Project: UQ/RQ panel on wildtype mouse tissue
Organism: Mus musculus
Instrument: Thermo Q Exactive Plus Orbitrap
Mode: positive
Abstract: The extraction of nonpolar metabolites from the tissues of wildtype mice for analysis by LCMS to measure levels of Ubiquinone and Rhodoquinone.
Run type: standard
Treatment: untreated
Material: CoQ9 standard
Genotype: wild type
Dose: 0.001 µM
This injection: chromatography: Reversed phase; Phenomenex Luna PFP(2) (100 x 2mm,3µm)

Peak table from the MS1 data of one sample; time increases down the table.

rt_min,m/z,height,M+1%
8.04,661.5,1.1e4,-
8.04,641.6,1.1e4,-
8.04,684.4,9.1e3,-
8.05,613.6,3.9e4,-
8.05,646.7,1.5e4,-
8.05,714.7,1.3e4,-
8.05,698.7,1.0e4,-
8.06,697.6,1.6e4,-
8.06,611.6,1.3e4,-
8.06,662.7,1.1e4,-
8.06,845.6,1.0e4,-
8.06,971.7,9.9e3,69
8.06,833.5,1.1e4,-
8.06,656.5,9.3e3,-
8.07,613.6,3.9e4,-
8.07,610.6,2.8e4,-
8.07,646.8,1.3e4,-
8.07,833.5,1.1e4,-
8.07,631.6,1.1e4,-
8.07,696.6,2.8e4,-
8.07,829.6,1.4e4,-
8.07,668.6,3.8e4,-
8.07,873.7,9.4e3,-
8.07,638.6,2.4e4,-
8.07,628.5,2.0e4,-
8.08,803.6,1.1e4,-
8.08,610.6,2.6e4,45
8.08,646.8,1.2e4,-
8.09,668.6,3.5e4,-
8.09,696.6,3.0e4,-
8.09,646.7,1.5e4,-
8.09,757.6,1.1e4,-
8.09,656.5,1.0e4,-
8.10,702.4,6.8e4,-
8.10,943.7,2.8e4,-
8.10,659.5,1.6e4,-
8.10,888.7,1.4e4,-
8.10,843.7,1.4e4,-
8.10,601.5,1.4e4,-
8.10,662.7,1.3e4,-
8.10,829.6,1.2e4,-
8.10,730.7,1.2e4,-
8.10,618.6,1.1e4,-
8.10,860.7,1.0e4,-
8.10,804.6,9.8e3,82
8.10,668.6,3.9e4,-
8.10,696.6,2.8e4,-
8.10,794.6,9.7e3,-
8.11,680.5,5.4e4,-
8.11,642.5,1.6e4,-
8.11,689.5,1.1e4,-
8.11,697.6,1.3e4,-
8.11,639.6,1.2e4,-
8.11,686.4,4.7e4,-
8.11,613.6,3.9e4,-
8.11,787.6,2.8e4,-
8.11,857.7,2.4e4,-
8.11,628.5,2.1e4,-
8.11,657.5,1.8e4,-
8.11,675.5,1.7e4,47
8.11,843.7,1.3e4,74
8.11,771.6,1.2e4,-
8.11,846.6,1.1e4,-
8.11,820.6,9.8e3,-
8.11,807.6,9.6e3,-
8.11,862.6,9.5e3,-
8.11,729.5,9.3e3,-
8.11,633.6,9.2e3,-
8.12,610.6,2.9e4,45
8.12,888.7,1.2e4,-
8.12,714.7,1.1e4,-
8.12,633.5,1.4e4,-
8.12,833.4,1.2e4,-
8.12,641.6,9.1e3,-
8.13,696.7,2.8e4,57
8.13,771.6,1.5e4,-
8.13,657.5,1.4e4,-
8.13,659.5,1.4e4,-
8.13,731.5,1.2e4,-
8.13,763.5,9.3e3,-
8.13,682.8,9.0e3,-
8.13,628.5,2.4e4,-
8.13,641.6,1.0e4,-
8.13,797.6,9.2e3,-
8.13,646.8,1.5e4,-
8.13,962.7,9.6e3,-
8.14,888.7,1.3e4,-
8.14,639.6,1.2e4,-
8.14,833.6,1.2e4,-
8.14,731.6,9.2e3,-
8.14,697.6,1.6e4,-
8.14,753.5,1.4e4,-
8.14,829.6,1.3e4,-
8.14,843.7,1.1e4,-
8.15,857.7,1.6e4,-
8.15,843.7,1.2e4,-
8.15,656.5,9.9e3,-
8.15,743.6,9.5e3,-
8.16,638.6,2.5e4,-
8.16,659.5,1.2e4,-
8.16,971.7,9.3e3,-
8.16,696.6,2.9e4,-
8.16,833.6,9.4e3,-
8.16,610.6,3.1e4,-
8.16,857.7,1.9e4,-
8.16,698.8,1.4e4,-
8.16,888.7,1.1e4,-
8.16,682.8,1.1e4,-
8.16,782.7,9.9e3,-
8.16,822.6,9.3e3,-
8.16,773.6,1.6e4,-
8.16,646.8,1.1e4,-
8.17,612.6,6.6e4,54
8.17,668.6,3.9e4,-
8.17,611.6,1.4e4,-
8.17,662.7,1.2e4,36
8.17,629.5,1.2e4,-
8.17,664.6,9.8e3,-
8.17,696.6,2.8e4,60
8.17,854.6,1.2e4,-
8.17,659.5,1.2e4,-
8.17,618.6,1.2e4,-
8.17,656.5,1.1e4,-
8.18,603.5,6.7e4,12
8.18,841.7,2.3e4,-
8.18,714.7,1.5e4,37
8.18,757.6,1.1e4,-
8.18,639.6,1.3e4,-
8.18,833.4,1.2e4,-
8.18,668.6,4.4e4,-
8.18,771.6,1.1e4,-
8.18,817.5,9.3e3,-
8.19,773.6,1.3e4,-
8.19,656.5,1.4e4,-
8.19,798.6,1.1e4,-
8.19,696.6,2.9e4,-
8.19,906.9,1.3e4,-
8.19,743.5,9.2e3,-
8.21,857.7,2.3e4,-
8.21,767.5,1.6e4,-
8.21,659.5,1.6e4,-
8.21,633.6,1.6e4,-
8.21,908.7,7.0e4,-
8.21,868.7,6.1e4,-
8.21,620.4,4.5e4,-
8.21,696.7,3.2e4,49
8.21,855.6,2.7e4,-
8.21,930.2,2.3e4,-
8.21,947.7,2.3e4,67
8.21,773.6,2.1e4,-
8.21,657.5,2.1e4,-
8.21,825.6,1.9e4,-
8.21,655.5,1.7e4,-
8.21,853.6,1.6e4,-
8.21,771.6,1.5e4,-
8.21,864.7,1.5e4,-
8.21,781.6,1.3e4,-
8.21,661.5,1.3e4,-
8.21,970.7,1.2e4,-
8.21,833.4,1.2e4,-
8.21,682.8,1.1e4,-
8.21,968.7,1.1e4,-
8.21,618.6,1.1e4,55
8.21,962.7,9.5e3,-
8.21,862.7,9.3e3,-
8.21,692.5,9.2e3,-
8.21,915.7,5.7e4,-
8.21,615.6,5.6e4,-
8.21,871.7,3.9e4,-
8.21,842.7,2.1e4,76
8.21,877.6,1.7e4,-
8.21,601.5,1.6e4,52
8.21,698.8,1.5e4,-
8.21,757.6,1.5e4,-
8.21,815.6,1.4e4,-
8.21,662.7,1.3e4,-
8.21,828.6,1.3e4,-
8.21,817.6,1.0e4,-
8.21,807.6,9.9e3,-
8.21,956.7,9.7e3,-
8.21,818.6,9.2e3,-
8.21,668.6,4.1e4,-
8.21,949.7,3.0e4,-
8.21,841.7,2.3e4,-
8.21,658.5,2.1e4,-
8.21,600.6,2.1e4,41
8.21,646.5,1.2e4,-
8.21,873.7,1.2e4,-
8.21,627.5,1.0e4,-
8.22,628.5,2.5e4,-
8.22,688.5,2.3e4,-
8.22,698.7,1.3e4,-
8.22,875.7,1.0e4,-
8.22,656.5,9.5e3,-
8.22,641.6,9.3e3,-
8.22,610.6,3.1e4,-
8.22,632.7,2.3e4,-
8.22,931.2,1.7e4,-
8.22,826.6,1.3e4,-
8.23,638.6,2.2e4,49
8.23,657.5,1.5e4,-
8.23,757.6,1.2e4,-
8.23,829.6,1.1e4,-
8.23,682.8,1.0e4,-
8.23,680.5,6.4e4,-
8.23,668.6,3.4e4,-
8.23,646.8,1.6e4,-
8.23,790.6,9.8e3,-
8.23,910.3,3.9e4,-
8.23,672.5,1.9e4,-
8.24,700.6,1.0e4,-
8.24,611.6,1.2e4,-
8.24,656.5,9.2e3,-
8.24,704.5,1.1e4,-
8.24,846.6,9.6e3,-
8.24,927.2,4.3e4,-
8.24,638.6,1.9e4,-
8.24,657.5,1.5e4,-
8.24,646.7,1.5e4,-
8.24,659.5,1.4e4,-
8.24,833.6,1.1e4,-
8.25,620.4,4.6e4,-
8.25,662.7,1.2e4,-
8.25,644.5,2.4e4,-
8.25,628.5,2.4e4,-
8.25,911.3,1.9e4,-
8.25,642.5,1.7e4,-
8.25,619.5,1.3e4,-
8.25,613.6,4.1e4,-
8.25,604.5,3.0e4,-
8.25,657.5,2.0e4,-
8.25,646.7,1.7e4,-
8.25,843.7,1.4e4,-
8.25,771.6,1.4e4,-
8.25,975.7,1.0e4,-
8.25,971.7,9.8e3,-
8.25,770.6,9.7e3,-
8.25,618.6,9.6e3,52
8.26,617.5,1.3e4,-
8.26,668.6,3.8e4,-
8.26,610.6,2.9e4,-
8.26,704.5,1.0e4,-
8.26,948.3,2.5e4,96
8.26,639.6,1.2e4,-
8.27,633.5,1.6e4,-
8.27,661.5,1.5e4,-
8.27,697.6,1.3e4,-
8.27,904.7,9.7e3,-
8.27,628.5,2.0e4,-
8.28,929.2,4.2e4,-
8.28,668.6,3.6e4,-
8.28,646.8,1.9e4,-
8.28,843.7,1.5e4,-
8.28,714.7,1.4e4,-
8.28,730.7,1.1e4,-
8.28,829.6,1.1e4,-
8.28,682.8,1.1e4,-
8.28,900.8,9.8e3,-
8.28,960.7,9.6e3,-
8.28,639.6,9.4e3,-
8.28,613.6,3.9e4,-
8.28,888.7,1.5e4,-
8.28,757.6,1.2e4,-
8.28,698.8,1.2e4,-
8.28,631.6,1.1e4,60
8.28,928.2,3.6e4,-
8.28,877.7,1.4e4,-
8.28,659.5,1.4e4,-
8.28,771.6,1.3e4,-
8.28,656.5,9.5e3,-
8.29,638.6,2.7e4,-
8.29,704.5,9.6e3,-
8.29,833.6,1.1e4,-
8.30,932.7,2.8e4,-
8.30,857.7,2.4e4,-
8.30,697.6,1.5e4,61
8.30,659.5,1.3e4,-
8.30,829.6,1.1e4,-
8.30,618.6,1.2e4,37
8.30,606.4,1.1e4,-
8.31,771.6,1.1e4,-
8.31,668.6,3.9e4,-
8.31,696.6,2.9e4,-
8.31,638.6,2.0e4,52
8.31,610.2,9.9e3,-
8.31,719.5,9.2e3,-
8.32,657.5,1.8e4,-
8.32,840.7,1.8e4,-
8.32,641.6,9.9e3,-
8.32,833.6,9.8e3,-
8.32,798.6,9.5e3,-
8.32,615.6,5.4e4,7
8.32,642.5,1.6e4,-
8.32,829.6,1.1e4,-
8.32,714.7,1.1e4,-
8.32,874.8,1.1e4,70
8.32,656.5,1.0e4,-
8.32,668.6,3.3e4,-
8.32,833.6,1.1e4,-
8.32,906.9,1.0e4,-
8.32,659.5,1.6e4,-
8.32,704.5,9.9e3,-
8.33,696.6,2.5e4,-
8.33,638.6,2.3e4,-
8.33,657.5,1.6e4,-
8.33,610.6,2.9e4,-
8.33,628.5,2.2e4,-
8.33,771.6,1.7e4,-
8.33,888.7,1.4e4,-
8.33,697.6,1.4e4,-
8.33,877.7,1.2e4,-
8.33,698.8,1.0e4,-
8.33,817.6,1.0e4,-
8.33,834.7,9.5e3,-
8.34,757.6,1.4e4,-
8.34,668.6,3.3e4,-
8.34,730.6,1.4e4,-
8.34,619.4,2.0e4,-
8.34,633.5,1.5e4,-
8.34,698.8,1.0e4,-
8.34,730.7,1.3e4,-
8.34,843.7,1.2e4,-
8.34,771.6,1.1e4,-
8.34,831.6,9.4e3,-
8.35,841.7,2.7e4,-
8.35,857.7,2.6e4,-
8.35,757.6,1.5e4,-
8.35,639.6,1.3e4,-
8.35,662.7,1.1e4,-
8.35,661.5,1.1e4,-
8.35,853.7,9.8e3,-
8.35,852.6,9.0e3,-
8.35,659.5,1.3e4,-
8.35,656.5,1.0e4,-
8.35,696.7,2.9e4,42
8.35,618.6,1.1e4,-
8.36,667.6,1.0e4,-
8.36,668.6,3.5e4,-
8.36,638.6,2.4e4,-
8.36,782.7,1.2e4,-
8.36,764.6,9.1e3,-
8.37,603.5,5.7e4,-
8.37,857.7,2.1e4,-
8.37,829.6,1.5e4,-
8.37,659.5,1.3e4,-
8.37,628.5,2.0e4,-
8.37,815.6,1.4e4,-
8.37,698.8,1.1e4,-
8.37,824.6,9.3e3,-
8.37,642.5,1.7e4,-
8.37,661.5,1.5e4,-
8.38,697.6,1.5e4,-
8.38,618.6,9.7e3,58
8.38,657.5,1.8e4,-
8.38,744.6,1.1e4,-
8.38,918.7,5.6e4,-
8.38,613.6,5.2e4,-
8.38,797.6,2.4e4,-
8.38,953.7,2.3e4,-
8.38,773.6,2.2e4,-
8.38,759.6,1.9e4,-
8.38,646.8,1.9e4,-
8.38,631.6,1.7e4,-
8.38,861.6,1.7e4,-
8.38,802.6,1.7e4,-
8.38,611.6,1.7e4,-
8.38,662.7,1.6e4,37
8.38,959.7,1.5e4,-
8.38,888.7,1.5e4,-
8.38,843.7,1.4e4,-
8.38,971.7,1.3e4,-
8.38,643.4,1.2e4,-
8.38,682.8,1.2e4,-
8.38,666.8,1.1e4,-
8.38,656.5,1.1e4,-
8.38,633.6,1.0e4,-
8.38,958.7,1.0e4,-
8.38,817.6,9.8e3,-
8.38,668.6,3.4e4,-
8.38,826.6,1.1e4,-
8.38,877.7,1.1e4,-
8.39,696.6,2.6e4,-
8.39,638.6,2.2e4,-
8.39,704.5,9.5e3,-
8.39,698.7,9.1e3,-
8.40,659.5,1.5e4,-
8.40,757.6,1.4e4,-
8.40,689.5,1.2e4,-
8.40,681.5,3.2e4,-
8.40,638.6,2.3e4,-
8.40,877.7,1.2e4,-
8.41,615.6,5.7e4,-
8.41,620.4,4.6e4,-
8.41,696.6,2.8e4,-
8.41,857.7,2.4e4,-
8.41,773.6,1.8e4,-
8.41,601.5,1.6e4,-
8.41,662.7,1.1e4,-
8.41,668.6,3.3e4,-
8.41,610.6,2.5e4,50
